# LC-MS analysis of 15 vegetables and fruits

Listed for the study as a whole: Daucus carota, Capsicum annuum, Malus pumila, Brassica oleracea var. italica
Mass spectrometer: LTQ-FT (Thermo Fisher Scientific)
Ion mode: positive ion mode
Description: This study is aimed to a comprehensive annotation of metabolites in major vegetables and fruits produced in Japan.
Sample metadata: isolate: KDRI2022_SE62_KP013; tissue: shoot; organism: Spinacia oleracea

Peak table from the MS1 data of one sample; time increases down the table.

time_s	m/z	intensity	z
4899	625.266	8.0e4	1
4899	698.433	5.6e4	1
4899	681.404	4.4e4	1
4899	357.299	3.3e4	-
4899	719.361	3.0e4	1
4899	663.396	2.9e4	-
4899	466.292	2.7e4	-
4899	703.391	1.8e4	-
4904	627.281	4.6e4	1
4917	279.232	1.6e4	-
4920	537.303	1.9e5	1
4920	1029.637	1.9e5	1
4920	546.363	1.5e5	1
4920	1051.618	1.4e5	1
4920	335.258	1.1e5	1
4920	1067.593	8.9e4	1
4920	677.373	7.1e4	-
4920	791.453	3.7e4	2
4920	799.940	3.6e4	2
4920	560.377	3.0e4	-
4920	243.211	3.0e4	-
4920	610.565	2.2e4	-
4920	604.366	1.7e4	-
4920	562.951	1.7e4	-
4920	576.375	1.6e4	-
4920	847.062	1.6e4	-
4920	610.245	1.5e4	-
4925	534.295	6.4e4	2
4925	542.285	5.6e4	2
4925	677.021	5.5e4	-
4925	673.218	4.9e4	-
4925	614.739	4.7e4	-
4925	646.417	4.3e4	1
4925	1056.623	3.8e4	1
4925	612.645	3.5e4	-
4925	964.820	3.4e4	-
4925	843.094	3.2e4	-
4925	832.627	2.6e4	1
4925	967.414	2.5e4	-
4925	671.961	2.5e4	-
4925	1034.665	2.5e4	-
4925	536.804	2.3e4	-
4925	793.960	2.3e4	-
4925	544.793	2.1e4	2
4925	632.401	2.0e4	-
4925	1004.620	1.8e4	1
4925	674.484	1.8e4	-
4925	690.420	1.7e4	-
4925	184.073	1.7e4	-
4925	600.414	1.5e4	-
4925	751.770	1.4e4	-
4929	750.203	4.1e4	-
4929	1072.614	3.2e4	1
4929	598.315	2.4e4	-
4929	520.258	2.1e4	-
4929	633.411	2.0e4	-
4929	1124.109	1.6e4	-
4929	520.190	1.4e4	-
4934	968.608	1.7e5	1
4934	405.263	9.4e4	1
4934	558.295	3.8e4	-
4934	387.253	3.0e4	-
4934	544.789	2.5e4	2
4938	973.625	6.6e4	-
4942	313.273	4.4e4	1
4947	277.180	5.8e4	1
4947	295.190	3.7e4	-
4947	641.302	2.6e4	-
4947	327.216	1.7e4	-
4951	529.300	4.8e4	1
4951	546.328	2.1e4	-
4954	511.302	1.8e4	1
4978	494.324	5.3e4	1
4981	409.274	1.7e4	1
4988	397.217	1.5e4	-
4991	293.211	1.5e4	-
4995	343.266	2.1e4	-
4995	627.280	1.7e4	-
5001	698.432	7.6e4	1
5001	341.250	7.0e4	1
5001	477.259	3.9e4	-
5004	504.308	1.3e5	1
5004	405.203	6.5e4	1
5004	719.361	4.8e4	1
5004	357.299	4.4e4	-
5004	681.405	3.4e4	1
5004	703.387	2.7e4	-
5008	307.227	2.3e4	-
5013	623.249	2.3e4	-
5018	277.216	4.2e4	-
5018	924.536	2.1e4	-
5023	558.296	1.1e5	1
5023	542.322	3.8e4	-
5023	539.314	3.5e4	2
5023	806.964	2.2e4	2
5023	520.232	2.1e4	3
5023	520.489	1.6e4	-
5023	279.647	1.5e4	-
5023	520.190	1.5e4	-
5027	675.747	4.0e4	-
